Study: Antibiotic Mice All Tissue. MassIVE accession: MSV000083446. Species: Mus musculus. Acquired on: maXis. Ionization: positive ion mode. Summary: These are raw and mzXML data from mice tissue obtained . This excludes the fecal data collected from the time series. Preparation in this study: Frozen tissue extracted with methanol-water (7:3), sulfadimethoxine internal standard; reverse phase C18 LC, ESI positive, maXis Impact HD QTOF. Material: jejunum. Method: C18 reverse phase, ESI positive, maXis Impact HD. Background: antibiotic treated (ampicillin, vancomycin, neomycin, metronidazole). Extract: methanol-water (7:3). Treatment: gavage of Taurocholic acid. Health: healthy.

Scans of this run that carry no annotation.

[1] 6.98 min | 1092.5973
152.063=0.05|188.085=0.04|341.296=0.10|482.323=0.04|560.329=0.34|561.322=0.13|590.331=0.06|608.345=0.25|609.347=0.11|626.356=0.30|627.366=0.10|644.364=1.00|645.375=0.37|646.366=0.06

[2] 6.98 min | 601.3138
98.980=0.07|155.005=0.26|261.026=0.05|267.255=0.06|341.293=1.00|342.296=0.27|343.301=0.04

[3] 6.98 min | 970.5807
104.108=0.14|184.068=0.20|341.169=0.06|341.294=0.73|342.291=0.07|518.246=0.05|518.293=0.09|520.330=0.09|522.146=0.07|522.270=0.45|522.342=1.00|523.275=0.18|523.342=0.29|524.340=0.07|526.303=0.07

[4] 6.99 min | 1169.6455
341.291=0.06|510.335=0.06|522.342=0.22|523.333=0.07|560.312=0.11|561.333=0.06|608.296=0.05|608.337=0.12|626.351=0.14|627.308=0.05|644.353=1.00|645.359=0.30|646.354=0.05

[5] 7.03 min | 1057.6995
104.103=0.28|184.067=0.12|510.200=0.08|510.357=1.00|511.296=0.05|511.372=0.25|512.364=0.06|512.402=0.05|532.334=0.12|533.357=0.07|548.163=0.07|548.228=0.09|548.387=0.99|549.247=0.05|549.362=0.26|550.390=0.08|613.471=0.05|651.472=0.05

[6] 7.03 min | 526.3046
95.085=0.05|98.985=0.06|104.103=0.06|173.019=0.10|184.073=0.31|185.076=0.12|285.279=0.07|341.304=1.00|342.308=0.19|354.295=0.10

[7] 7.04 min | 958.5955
104.108=0.09|184.073=0.13|492.342=0.05|510.210=0.06|510.349=1.00|511.351=0.29

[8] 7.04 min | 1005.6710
104.104=0.42|105.113=0.06|184.068=0.21|193.131=0.06|198.051=0.07|211.148=0.06|263.232=0.06|405.241=0.05|476.319=0.05|478.336=0.06|480.310=0.13|493.319=0.07|496.339=0.58|497.339=0.17|508.326=0.09|508.383=0.13|510.351=1.00|511.299=0.10|511.370=0.33|512.362=0.07|524.356=0.12|525.351=0.06|532.290=0.08|532.338=0.10|548.359=0.07|548.396=0.10|558.340=0.06|570.293=0.06

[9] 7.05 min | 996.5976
104.103=0.17|184.075=0.09|185.068=0.07|341.285=0.06|341.318=0.04|342.296=0.04|471.240=0.05|544.313=0.07|544.386=0.04|547.999=0.04|548.190=0.09|548.237=0.11|548.285=0.33|548.361=1.00|549.236=0.05|549.281=0.06|549.319=0.11|549.376=0.24|549.492=0.07|550.375=0.07

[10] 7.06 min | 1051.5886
106.048=0.06|341.304=0.41|342.308=0.09|421.272=0.15|422.274=0.06|508.304=0.27|509.305=0.06|526.313=1.00|527.316=0.25|528.322=0.05

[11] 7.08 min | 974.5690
106.029=0.05|106.050=0.25|155.016=0.04|260.054=0.13|267.275=0.06|341.172=0.04|341.231=0.10|341.307=1.00|341.388=0.04|342.317=0.21|354.301=0.09|421.184=0.05|421.276=0.45|422.233=0.07|422.269=0.09|422.300=0.07|452.311=0.05|508.261=0.11|508.308=0.29|509.265=0.09|522.352=0.12|523.382=0.04|526.149=0.06|526.207=0.09|526.321=0.86|527.254=0.05|527.318=0.20|528.329=0.05

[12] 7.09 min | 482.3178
97.098=0.05|184.070=0.07|267.261=0.05|285.269=0.09|310.303=0.11|341.297=1.00|342.298=0.23

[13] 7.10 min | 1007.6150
341.294=1.00|342.299=0.25|482.308=0.45|483.313=0.11|526.296=0.05

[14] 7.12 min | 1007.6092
341.300=1.00|342.303=0.24|482.316=0.42|483.322=0.12|526.308=0.05

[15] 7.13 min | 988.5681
106.049=0.18|155.005=0.07|260.049=0.08|341.299=1.00|342.304=0.22|354.292=0.07|421.263=0.37|422.273=0.08|508.299=0.22|509.300=0.05|510.341=0.05|522.342=0.12|523.349=0.06|524.360=0.05|526.307=0.78|527.309=0.17

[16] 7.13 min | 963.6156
184.068=0.07|341.297=1.00|342.302=0.16|421.269=0.05|482.317=0.28|483.318=0.09|484.308=0.04|496.339=0.11|497.339=0.06|498.335=0.05|508.289=0.07|526.295=0.06|548.372=0.05

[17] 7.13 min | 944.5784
341.298=1.00|342.300=0.19|421.257=0.08|482.318=0.13|496.338=0.04|526.304=0.07

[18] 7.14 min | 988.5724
88.044=0.07|106.051=0.16|154.997=0.05|155.015=0.05|184.071=0.05|242.043=0.04|260.050=0.10|341.303=1.00|342.306=0.23|343.308=0.06|354.303=0.09|355.298=0.05|421.271=0.50|422.237=0.05|422.279=0.09|508.305=0.43|509.305=0.08|522.345=0.09|526.311=0.88|527.318=0.24|528.316=0.09|536.367=0.05

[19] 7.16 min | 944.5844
88.032=0.05|101.071=0.05|106.049=0.12|155.007=0.05|183.041=0.14|260.052=0.10|337.261=0.11|338.285=0.04|339.297=0.05|341.309=1.00|342.278=0.07|342.307=0.18|342.328=0.15|343.293=0.04|421.278=0.20|422.257=0.06|464.312=0.11|480.323=0.04|482.332=0.41|483.336=0.05|485.265=0.14|485.303=0.09|486.249=0.08|508.258=0.05|508.322=0.15|509.311=0.10|526.329=0.33|527.339=0.09

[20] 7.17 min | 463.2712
81.069=0.09|83.078=0.04|93.067=0.06|95.083=0.15|98.984=1.00|105.068=0.05|107.086=0.06|109.084=0.04|109.099=0.08|121.099=0.07|123.110=0.04|127.013=0.32|136.991=0.04|138.125=0.05|147.101=0.06|155.007=0.78|156.015=0.04|167.129=0.04|183.038=0.56|201.045=0.08|337.265=0.55|338.267=0.19

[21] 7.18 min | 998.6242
104.104=0.15|173.019=0.05|183.030=0.04|184.067=0.06|341.296=0.12|421.263=0.05|482.316=0.09|518.352=0.04|522.303=0.06|526.237=0.05|532.323=0.05|536.362=1.00|537.368=0.45|538.372=0.11|549.263=0.04

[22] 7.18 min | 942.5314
106.050=0.09|142.023=0.04|155.011=0.05|183.043=0.23|216.063=0.06|242.016=0.05|310.306=0.04|337.223=0.05|337.272=0.11|341.301=1.00|342.300=0.24|421.239=0.06|421.278=0.15|464.313=0.16|465.317=0.04|480.304=0.06|482.319=0.48|483.288=0.09|483.326=0.13|485.267=0.08|508.300=0.11|526.306=0.15

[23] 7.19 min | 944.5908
183.039=0.04|216.059=0.05|310.305=0.05|337.277=0.06|341.300=0.75|342.257=0.05|342.302=0.22|421.268=0.10|464.306=0.36|465.305=0.06|482.317=1.00|483.318=0.20|484.325=0.05|485.263=0.09|496.337=0.04

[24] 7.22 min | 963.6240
341.295=0.25|342.299=0.06|464.301=0.19|465.304=0.05|482.311=1.00|483.315=0.27|484.319=0.04

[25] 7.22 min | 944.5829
216.057=0.06|341.302=0.65|342.305=0.18|421.268=0.04|464.308=0.23|465.309=0.11|482.321=1.00|483.321=0.25|484.320=0.05

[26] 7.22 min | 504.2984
97.098=0.05|104.099=0.05|113.136=0.04|120.961=0.10|176.987=0.07|184.035=0.07|184.070=0.65|185.064=0.04|190.956=0.05|194.995=0.27|270.919=0.06|282.909=0.04|308.938=0.18|326.945=0.07|341.305=0.51|342.296=0.19|381.285=0.07|421.201=0.04|443.247=0.11|444.234=0.06|461.268=1.00|462.247=0.14|477.200=0.12|478.237=0.05

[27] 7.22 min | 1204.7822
464.300=0.04|482.311=1.00|483.314=0.27|484.316=0.05|963.616=0.38|964.618=0.18|965.619=0.05

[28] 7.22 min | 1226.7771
464.307=0.05|482.318=1.00|483.314=0.37|484.320=0.07|963.542=0.07|963.624=0.20|964.574=0.04|964.651=0.09|965.607=0.05

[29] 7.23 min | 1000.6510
104.103=0.07|184.017=0.04|184.069=1.00|185.074=0.05|216.050=0.05|341.305=0.49|342.279=0.08|342.321=0.06|421.266=0.04|464.310=0.22|465.285=0.07|465.324=0.07|482.205=0.12|482.328=0.79|483.278=0.05|483.329=0.20|484.291=0.05|506.358=0.04|520.263=0.06|520.303=0.09|520.340=0.17|521.349=0.06|522.342=0.25|523.348=0.05|523.404=0.04|524.201=0.05|524.266=0.07|524.369=0.63

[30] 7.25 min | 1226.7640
341.300=0.05|482.307=1.00|483.317=0.18|484.296=0.08|484.327=0.08|504.304=0.04|524.308=0.05|524.380=0.15|963.618=0.16|964.604=0.10|1007.606=0.05

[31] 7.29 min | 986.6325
184.069=1.00|185.068=0.04|341.295=0.05|504.299=0.15|505.302=0.04|506.358=0.04|522.349=0.06|524.302=0.22|524.365=0.65|525.367=0.18|525.407=0.17|526.316=0.04|526.376=0.05|546.346=0.04

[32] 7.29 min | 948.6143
184.068=1.00|185.069=0.07|341.291=0.17|482.307=0.06|483.311=0.04|522.336=0.04|524.356=0.87|525.359=0.33|526.297=0.06

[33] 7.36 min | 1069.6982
104.104=0.26|487.287=0.06|524.368=0.07|546.349=1.00|547.350=0.29|548.345=0.06|1069.706=0.28

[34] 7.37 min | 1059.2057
104.103=0.06|105.097=0.04|506.351=0.04|524.298=0.36|524.365=1.00|525.292=0.17|525.367=0.29|526.370=0.11|546.213=0.10|546.303=0.09|546.346=0.32|547.256=0.04|547.345=0.05|628.410=0.04|1047.660=0.33|1047.739=0.53|1048.496=0.08|1048.580=0.10|1048.722=0.31|1049.567=0.08|1049.647=0.06|1049.721=0.15|1049.782=0.12|1050.785=0.05|1051.762=0.04

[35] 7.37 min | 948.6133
104.087=0.06|104.100=0.10|184.070=0.20|258.092=0.06|341.274=0.04|524.202=0.05|524.267=0.23|524.349=1.00|525.363=0.34|526.368=0.11|526.409=0.06

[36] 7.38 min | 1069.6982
104.104=0.35|487.261=0.05|524.353=0.09|546.339=1.00|547.340=0.31|548.346=0.07|550.368=0.07|1069.695=0.33

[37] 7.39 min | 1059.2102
104.092=0.05|506.374=0.04|524.332=1.00|524.450=0.12|525.339=0.25|525.417=0.05|526.391=0.06|546.322=0.16|546.431=0.05|547.316=0.11|548.321=0.05|627.412=0.04|1047.663=0.52|1047.787=0.19|1047.904=0.07|1048.647=0.33|1048.741=0.15|1048.862=0.06|1049.663=0.13|1049.786=0.06

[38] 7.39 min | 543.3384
104.104=0.80|146.979=0.07|341.296=0.06|487.068=0.07|487.199=0.31|487.269=1.00|488.268=0.07|506.354=0.04

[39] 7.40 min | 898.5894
104.104=0.20|487.267=0.15|488.270=0.05|546.334=1.00|547.337=0.30|548.331=0.06

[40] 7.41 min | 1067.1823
86.095=0.05|104.091=0.05|104.107=0.15|524.354=0.67|525.305=0.09|525.354=0.22|526.356=0.07|546.218=0.10|546.337=1.00|547.344=0.18|547.369=0.21|1047.676=0.05

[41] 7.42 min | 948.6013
104.105=0.11|184.068=0.14|524.361=1.00|525.323=0.18|525.366=0.32

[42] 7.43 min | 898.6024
104.105=0.21|487.271=0.17|546.328=1.00|547.328=0.26|548.355=0.05

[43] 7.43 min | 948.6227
104.105=0.24|184.070=0.18|341.298=0.04|466.291=0.04|466.322=0.06|482.323=0.06|506.368=0.04|524.217=0.07|524.374=1.00|525.153=0.04|525.375=0.30|526.400=0.05

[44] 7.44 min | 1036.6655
104.104=0.14|184.067=0.09|524.358=1.00|525.366=0.24|526.350=0.08|546.343=0.11

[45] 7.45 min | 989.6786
104.108=0.10|184.072=0.10|524.365=1.00|525.368=0.27|546.347=0.08|547.350=0.06

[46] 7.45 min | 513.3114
95.080=0.05|98.980=0.11|109.101=0.04|155.007=0.16|173.018=0.07|184.072=0.17|285.285=0.06|341.247=0.27|341.302=1.00|342.261=0.05|342.307=0.28

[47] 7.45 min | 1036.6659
104.107=0.09|184.072=0.08|524.362=1.00|525.368=0.33|526.376=0.06|546.342=0.15|547.344=0.06|547.370=0.06

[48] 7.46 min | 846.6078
86.093=0.06|104.110=0.55|144.063=0.05|184.071=0.08|213.137=0.04|260.151=0.05|272.980=0.05|298.091=0.04|314.217=0.05|337.206=0.05|355.314=0.05|421.106=0.04|477.237=0.04|478.229=0.05|478.294=0.06|487.174=0.06|487.266=0.38|489.281=0.07|546.122=0.05|546.207=0.05|546.259=0.12|546.345=1.00|547.282=0.12|547.328=0.29|548.327=0.06

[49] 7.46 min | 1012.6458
104.103=0.08|184.065=0.13|487.276=0.05|496.312=0.08|506.348=0.04|524.357=1.00|525.312=0.08|525.363=0.19|546.279=0.04|546.337=0.19|547.349=0.07|550.361=0.05|562.289=0.05|572.359=0.15

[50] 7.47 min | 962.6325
104.106=0.20|184.070=0.27|341.289=0.04|506.307=0.04|524.114=0.05|524.201=0.16|524.322=1.00|524.360=0.98|525.212=0.05|525.324=0.29|525.362=0.31|526.322=0.06|526.363=0.06

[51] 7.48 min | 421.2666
81.075=0.08|85.023=0.22|95.085=0.06|98.949=0.06|98.983=1.00|107.077=0.07|123.079=0.13|124.108=0.06|124.998=0.05|144.099=0.12|150.122=0.06|155.003=0.98|156.009=0.13|165.028=0.07|173.015=0.07|183.041=0.41|193.163=0.05|235.182=0.06|263.197=0.05
